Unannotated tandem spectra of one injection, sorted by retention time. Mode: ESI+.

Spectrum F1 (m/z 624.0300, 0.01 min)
strong (>30%): 622.029
medium (5-30%): 477.988 540.005
weak (<5%): 393.970 413.977 455.985 475.992 558.015 624.034

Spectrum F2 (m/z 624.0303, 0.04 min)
strong (>30%): 622.029
medium (5-30%): 477.988 540.004
weak (<5%): 393.969 415.970 455.986 475.991 558.015 624.032

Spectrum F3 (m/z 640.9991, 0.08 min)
strong (>30%): 469.257 602.021 604.026
medium (5-30%): 189.968 312.355 321.207 425.093 425.750 432.180 465.836 471.908 482.870 529.227 539.998 550.376 574.765 603.039 622.018

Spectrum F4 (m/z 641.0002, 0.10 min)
strong (>30%): 602.017
medium (5-30%): 286.902 287.944 318.995 332.931 350.335 435.992 452.306 457.855 475.985 501.698 537.999 562.998 568.945 582.016 582.030 603.031 621.989

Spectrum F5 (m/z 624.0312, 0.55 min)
strong (>30%): 622.029
medium (5-30%): 540.004
weak (<5%): 393.969 455.987 475.994 477.987 558.015 624.033

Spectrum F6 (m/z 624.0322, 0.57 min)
strong (>30%): 622.028
medium (5-30%): 477.986 540.006
weak (<5%): 393.973 413.977 455.987 475.991 558.016 624.030

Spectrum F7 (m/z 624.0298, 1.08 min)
strong (>30%): 622.028
medium (5-30%): 477.988 540.005 558.016
weak (<5%): 393.969 413.976 455.986 475.992 624.030

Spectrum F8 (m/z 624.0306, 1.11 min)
strong (>30%): 622.029
medium (5-30%): 540.003 558.016
weak (<5%): 393.970 413.976 455.986 475.991 477.987 624.033

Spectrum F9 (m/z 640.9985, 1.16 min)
strong (>30%): 538.010 540.001 561.997 602.015 603.026
medium (5-30%): 433.994 435.970 443.327 459.757 482.005 497.979 507.241 520.006 582.006 584.541 597.965 617.958 637.970

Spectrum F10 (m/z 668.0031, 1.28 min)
strong (>30%): 622.026
medium (5-30%): 536.150 539.995 623.026 624.016
weak (<5%): 103.013 141.076 393.963 395.963 416.967 475.996 525.612 536.067 536.694 557.976 622.135 631.877 643.112

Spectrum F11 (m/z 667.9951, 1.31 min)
strong (>30%): 622.026
medium (5-30%): 291.947 345.683 366.891 495.030 540.004 558.033 602.028 619.313 622.192 623.034
weak (<5%): 401.324 428.947 523.028 576.829 587.885 604.211 647.972

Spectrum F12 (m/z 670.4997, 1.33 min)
strong (>30%): 622.024 623.028
medium (5-30%): 136.060 156.887 227.044 272.928 310.943 356.802 423.699 471.122 475.981 477.985 516.264 540.097 540.978 546.513 559.013 667.505

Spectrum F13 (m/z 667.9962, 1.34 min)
strong (>30%): 622.028
medium (5-30%): 152.057 393.970 477.982 519.253 540.002 541.995 558.019 623.031 624.043
weak (<5%): 129.104 203.960 424.942 470.975 472.929 521.755 541.078 603.032

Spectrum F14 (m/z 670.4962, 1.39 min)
strong (>30%): 622.030 623.023
medium (5-30%): 102.974 136.058 184.884 244.083 399.902 416.972 420.882 481.818 497.478 505.965 540.008 542.427 551.283 558.011 602.019 625.033

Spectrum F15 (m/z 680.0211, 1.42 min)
strong (>30%): 622.028
medium (5-30%): 204.184 248.961 268.922 397.958 414.779 427.094 433.991 441.753 443.009 473.858 504.820 505.057 540.002 556.764 623.033 641.494 651.000

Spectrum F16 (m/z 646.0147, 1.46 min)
strong (>30%): 644.002
medium (5-30%): 150.930 217.890 226.082 230.884 248.082 249.841 293.947 392.896 426.782 439.176 455.877 465.944 485.305 509.782 602.005 622.037 635.409

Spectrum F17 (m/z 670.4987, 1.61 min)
strong (>30%): 622.025
medium (5-30%): 240.135 243.940 293.926 335.177 384.242 393.978 476.472 477.988 539.773 539.996 545.504 568.765 599.742 623.027 623.036 624.035 631.321

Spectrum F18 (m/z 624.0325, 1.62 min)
strong (>30%): 622.028
medium (5-30%): 477.988 540.005
weak (<5%): 393.970 415.973 455.986 475.992 558.012 624.034

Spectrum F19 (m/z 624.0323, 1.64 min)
strong (>30%): 622.029
medium (5-30%): 540.005 558.016
weak (<5%): 393.971 415.970 455.986 475.992 477.986 624.032

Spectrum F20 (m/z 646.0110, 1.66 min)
strong (>30%): 644.011
medium (5-30%): 129.101 186.017 201.082 220.066 270.242 331.961 404.996 429.813 458.976 459.868 466.747 485.880 487.069 553.945 557.741 630.727 642.996

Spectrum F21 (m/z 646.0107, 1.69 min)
strong (>30%): 644.006
medium (5-30%): 113.060 229.073 244.204 300.117 346.842 381.092 391.725 404.032 428.885 442.071 445.118 448.147 484.749 493.229 536.745 557.083 589.807

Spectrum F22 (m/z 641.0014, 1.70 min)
strong (>30%): 602.019
medium (5-30%): 181.056 219.049 246.118 338.220 373.965 425.767 456.494 476.863 477.976 518.021 531.373 537.741 582.016 603.023 615.401 619.990 637.955

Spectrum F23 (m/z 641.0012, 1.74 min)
strong (>30%): 177.029 215.000 295.187 298.987 328.002 393.974 401.767 405.064 412.327 478.000 518.022 539.991 593.283 602.020 603.027 622.033
medium (5-30%): 497.784 626.864

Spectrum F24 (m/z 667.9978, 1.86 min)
strong (>30%): 622.025
medium (5-30%): 350.913 477.976 540.007 601.987 623.026 623.157
weak (<5%): 321.875 329.254 378.718 428.383 478.012 510.991 523.930 546.755 558.003 568.865 583.012

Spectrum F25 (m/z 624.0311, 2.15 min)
strong (>30%): 622.028
medium (5-30%): 540.005
weak (<5%): 393.970 413.976 455.986 475.991 477.987 558.015 624.031

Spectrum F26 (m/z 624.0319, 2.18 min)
strong (>30%): 622.028
medium (5-30%): 540.005
weak (<5%): 393.969 455.987 475.992 477.990 558.016 624.029

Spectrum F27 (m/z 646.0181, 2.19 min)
strong (>30%): 644.008
medium (5-30%): 218.001 220.976 318.157 319.191 319.316 321.209 337.938 377.855 401.168 421.809 433.265 481.215 512.918 531.175 546.899 604.093 622.042

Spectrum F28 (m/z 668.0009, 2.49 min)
strong (>30%): 622.025
medium (5-30%): 234.960 239.149 284.964 308.994 354.201 359.151 367.240 392.210 479.073 487.434 488.674 537.312 540.005 541.007 602.032 623.029 624.035

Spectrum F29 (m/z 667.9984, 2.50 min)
strong (>30%): 622.026
medium (5-30%): 227.059 359.166 373.969 477.064 503.523 517.055 540.007 602.005 616.853 622.115 623.025 624.027
weak (<5%): 152.049 211.061 329.955 419.030 604.039

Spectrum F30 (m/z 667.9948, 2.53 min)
strong (>30%): 622.026
medium (5-30%): 147.108 152.053 200.913 282.172 321.207 327.962 352.820 462.316 467.014 540.065 565.045 568.713 598.223 621.588 623.027 624.026 624.045

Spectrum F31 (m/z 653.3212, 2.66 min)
strong (>30%): 653.321
medium (5-30%): 120.081 147.074 158.114 167.996 175.115 185.100 231.120 259.141 278.125 285.098 425.245 465.969 485.121 582.003 602.023 609.225 614.833

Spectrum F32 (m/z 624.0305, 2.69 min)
strong (>30%): 622.028
medium (5-30%): 540.005
weak (<5%): 393.968 475.992 477.988 558.014 624.030

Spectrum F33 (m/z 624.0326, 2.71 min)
strong (>30%): 622.028
medium (5-30%): 540.004
weak (<5%): 393.968 413.976 415.970 455.986 475.991 477.988 541.007 558.014 624.029

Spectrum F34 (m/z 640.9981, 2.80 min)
strong (>30%): 602.017
medium (5-30%): 173.090 268.935 292.985 310.946 393.978 400.857 449.361 488.995 539.010 540.004 541.001 549.961 562.003 565.646 603.023 628.269 638.980

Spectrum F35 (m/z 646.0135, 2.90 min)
strong (>30%): 644.007
medium (5-30%): 136.067 268.162 294.834 333.856 338.889 349.241 436.768 456.851 477.150 487.109 538.581 543.270 545.271 552.180 562.101 581.412 622.062

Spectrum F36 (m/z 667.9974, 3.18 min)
strong (>30%): 622.026
medium (5-30%): 125.990 137.084 414.994 416.065 436.008 459.744 476.016 506.825 518.559 518.999 539.999 568.200 599.596 609.275 610.272 618.773 623.025

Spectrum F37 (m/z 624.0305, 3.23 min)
strong (>30%): 622.028
medium (5-30%): 540.004
weak (<5%): 393.969 455.985 475.991 477.987 558.014 624.031

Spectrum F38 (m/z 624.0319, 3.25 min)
strong (>30%): 622.028
medium (5-30%): 540.005
weak (<5%): 393.969 413.976 455.984 475.994 477.988 558.014 624.028

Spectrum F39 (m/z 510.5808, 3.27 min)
strong (>30%): 102.057 110.072 112.085 136.074 173.089 175.119 181.107 201.084 209.102 243.128 269.122 287.142 304.159 337.196 367.173 379.188 417.239 488.283

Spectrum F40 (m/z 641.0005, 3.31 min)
strong (>30%): 445.093 582.018 602.016
medium (5-30%): 173.121 268.120 312.053 324.156 375.202 390.171 456.005 492.778 519.012 536.790 537.183 542.002 603.016 622.021 627.317

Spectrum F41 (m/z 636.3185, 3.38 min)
strong (>30%): 203.102
medium (5-30%): 110.069 127.086 139.084 155.080 185.093 204.102 213.088 251.148 255.151 265.128 300.115 318.126 336.164 340.160 361.194 389.184 474.288

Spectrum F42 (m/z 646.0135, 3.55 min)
strong (>30%): 644.002
medium (5-30%): 127.085 201.088 325.153 330.678 356.121 363.183 380.816 423.662 462.834 482.276 488.045 521.150 537.755 540.014 541.726 642.951 643.910

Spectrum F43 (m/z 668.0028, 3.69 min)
strong (>30%): 622.024
medium (5-30%): 187.083 217.094 226.157 227.064 424.015 458.043 492.703 540.004 541.000 541.958 558.022 617.338 623.025 624.036 651.274 655.345 660.326

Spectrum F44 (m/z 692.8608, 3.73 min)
strong (>30%): 203.102 540.002 602.018
medium (5-30%): 110.072 115.084 155.081 204.104 223.103 226.116 283.138 364.196 449.251 474.283 582.012 608.305 623.020 636.325 692.868

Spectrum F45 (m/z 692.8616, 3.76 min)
strong (>30%): 203.101
medium (5-30%): 110.070 115.082 155.084 185.090 204.107 226.116 283.143 449.762 502.273 539.998 602.023 603.028 607.809 622.027 649.974 651.020 671.315

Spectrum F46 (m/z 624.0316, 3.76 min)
strong (>30%): 622.028
medium (5-30%): 540.004
weak (<5%): 393.970 455.985 475.991 477.988 558.016 624.031

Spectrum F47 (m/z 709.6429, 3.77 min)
strong (>30%): 129.102 226.118
medium (5-30%): 102.055 106.047 130.104 183.150 185.090 203.097 213.087 216.133 217.079 240.132 244.129 344.124 355.162 415.173 442.228 585.249

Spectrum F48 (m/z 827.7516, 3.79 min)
strong (>30%): 129.101
medium (5-30%): 102.057 183.148 187.069 209.089 213.085 216.135 217.081 226.117 227.121 230.115 240.131 244.129 313.185 544.204 640.829 748.390 769.636

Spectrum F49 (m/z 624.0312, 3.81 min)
strong (>30%): 622.028
medium (5-30%): 477.988 540.005
weak (<5%): 393.970 455.987 475.991 558.014 624.036

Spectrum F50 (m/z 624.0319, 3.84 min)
strong (>30%): 622.028
medium (5-30%): 540.005
weak (<5%): 393.970 455.986 475.991 477.987 558.014 624.035

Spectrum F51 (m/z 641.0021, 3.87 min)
strong (>30%): 184.197 208.958 466.838 513.996 518.003 537.450 602.029 619.279
medium (5-30%): 199.102 207.124 279.827 470.327 525.480 540.504 596.530 603.021 622.044 623.987

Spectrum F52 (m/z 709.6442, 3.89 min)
strong (>30%): 129.101 213.087 226.120 240.133 244.129 585.247
medium (5-30%): 102.058 106.048 183.148 187.071 200.100 209.090 217.082 230.110 274.098 313.184 619.298 656.360

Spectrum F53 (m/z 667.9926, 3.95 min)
strong (>30%): 622.028
medium (5-30%): 112.057 249.111 255.160 351.718 396.379 431.176 477.228 478.003 488.370 503.711 518.550 540.000 557.280 583.281 602.031 623.034 625.504

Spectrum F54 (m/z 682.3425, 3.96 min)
strong (>30%): 622.026
medium (5-30%): 152.074 170.057 187.104 190.067 237.091 383.104 413.293 423.294 424.212 465.856 499.833 500.834 508.147 549.439 621.285 623.038 665.255

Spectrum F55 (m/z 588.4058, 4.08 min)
strong (>30%): 588.405
medium (5-30%): 170.097 173.129 183.113 201.081 226.115 261.100 271.188 311.909 321.232 348.003 374.062 388.169 432.859 451.232 455.550 502.196 541.259

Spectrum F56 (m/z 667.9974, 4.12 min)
strong (>30%): 622.024
medium (5-30%): 162.095 183.116 206.926 208.102 358.210 364.265 427.761 432.172 452.323 514.777 516.267 535.556 540.002 553.320 567.734 570.770 623.034

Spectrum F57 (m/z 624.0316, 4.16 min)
strong (>30%): 622.029
medium (5-30%): 477.987 540.005
weak (<5%): 393.970 455.985 475.993 558.014 624.032

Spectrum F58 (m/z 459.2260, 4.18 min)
strong (>30%): 110.070 120.079 136.078 162.101 235.120 237.123
medium (5-30%): 130.086 147.107 166.057 202.089 207.120 233.125 236.117 265.119 335.137 355.162 382.177 400.157

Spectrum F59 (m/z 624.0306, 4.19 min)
strong (>30%): 622.029
medium (5-30%): 540.005
weak (<5%): 477.989 558.015 624.030

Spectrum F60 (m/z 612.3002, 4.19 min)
strong (>30%): 110.068 166.058 237.126
medium (5-30%): 120.080 136.071 158.055 235.121 265.116 283.144 354.154 375.121 380.184 417.699 446.808 474.907 482.219 582.791 589.332

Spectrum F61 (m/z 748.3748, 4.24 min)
strong (>30%): 203.102
medium (5-30%): 129.098 155.084 185.090 226.116 283.140 318.128 364.198 396.225 448.745 498.242 500.212 507.251 527.261 564.278 565.278 705.970 730.395

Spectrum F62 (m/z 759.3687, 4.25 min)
strong (>30%): 203.102 411.143 445.221 459.212 565.288 658.323 658.823 759.369
medium (5-30%): 172.106 226.113 342.159 397.222 412.147 445.722 516.263 586.240 600.803 622.027

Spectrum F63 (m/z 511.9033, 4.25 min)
strong (>30%): 203.100 453.204 453.698 467.201 509.740 510.240
medium (5-30%): 120.076 197.131 225.126 284.088 288.114 341.142 341.675 377.686 384.676 402.667 444.195 447.198

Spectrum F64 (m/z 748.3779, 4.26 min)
strong (>30%): 203.101
medium (5-30%): 110.071 115.085 127.088 155.081 172.108 185.094 204.107 213.084 226.119 283.139 318.130 361.198 396.221 500.224 507.259 564.274 730.380

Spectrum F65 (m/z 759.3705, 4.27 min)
strong (>30%): 203.103 318.128 340.116 342.160 396.222 437.222 445.216 459.213 459.711 507.255 516.257 647.805 658.315 658.825 659.325 759.367
medium (5-30%): 205.104 226.120

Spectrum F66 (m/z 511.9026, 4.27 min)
strong (>30%): 115.084 185.095 203.099 207.134 225.126 253.136 341.668 348.671 377.191 378.183 382.189 389.190 397.683 434.164 453.202 453.706 472.232 509.747

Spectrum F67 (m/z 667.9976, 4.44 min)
strong (>30%): 622.026 623.037
medium (5-30%): 129.108 133.107 156.103 182.102 226.085 254.115 320.131 451.249 487.219 522.309 540.007 558.030 582.008 593.249 602.015 666.410

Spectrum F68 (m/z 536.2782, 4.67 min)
strong (>30%): 120.080 206.099 251.120 446.256
medium (5-30%): 104.051 121.084 129.102 132.080 147.113 171.111 181.095 233.165 248.159 252.123 279.113 282.145 349.208 428.249

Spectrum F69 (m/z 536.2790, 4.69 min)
strong (>30%): 206.098 251.119 446.259
medium (5-30%): 104.052 120.080 129.100 130.064 147.114 181.098 207.106 230.151 248.161 252.122 253.115 261.161 279.115 331.187 447.260

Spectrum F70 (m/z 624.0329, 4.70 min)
strong (>30%): 622.028
medium (5-30%): 540.004
weak (<5%): 393.970 415.970 455.987 475.995 477.989 558.014 624.029

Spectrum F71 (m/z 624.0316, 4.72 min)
strong (>30%): 622.028
medium (5-30%): 477.988 540.005
weak (<5%): 331.952 393.969 455.986 475.993 541.011 558.016 624.034

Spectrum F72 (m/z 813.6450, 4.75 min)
strong (>30%): 213.086 216.096
medium (5-30%): 110.073 156.078 181.059 185.092 188.102 225.101 240.094 256.123 257.116 284.125 293.133 327.130 344.155 380.164 605.276 606.278

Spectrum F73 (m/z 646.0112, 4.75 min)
strong (>30%): 644.005
medium (5-30%): 156.074 226.157 271.179 291.981 298.142 340.221 373.292 421.735 425.853 429.887 485.183 493.941 498.320 514.258 516.590 541.217 616.740

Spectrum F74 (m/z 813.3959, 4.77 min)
strong (>30%): 216.097 344.154
medium (5-30%): 105.066 110.071 181.061 183.149 213.089 217.100 256.141 275.124 284.130 293.135 324.116 327.128 380.165 526.262 605.276 606.281

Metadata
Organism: Homo sapiens
Mass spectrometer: maXis
Study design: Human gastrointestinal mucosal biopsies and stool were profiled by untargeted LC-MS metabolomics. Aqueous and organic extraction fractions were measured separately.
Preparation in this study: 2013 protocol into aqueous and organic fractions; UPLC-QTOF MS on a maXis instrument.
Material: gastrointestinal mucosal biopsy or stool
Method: aqueous extract, maXis
Title: Human dataset
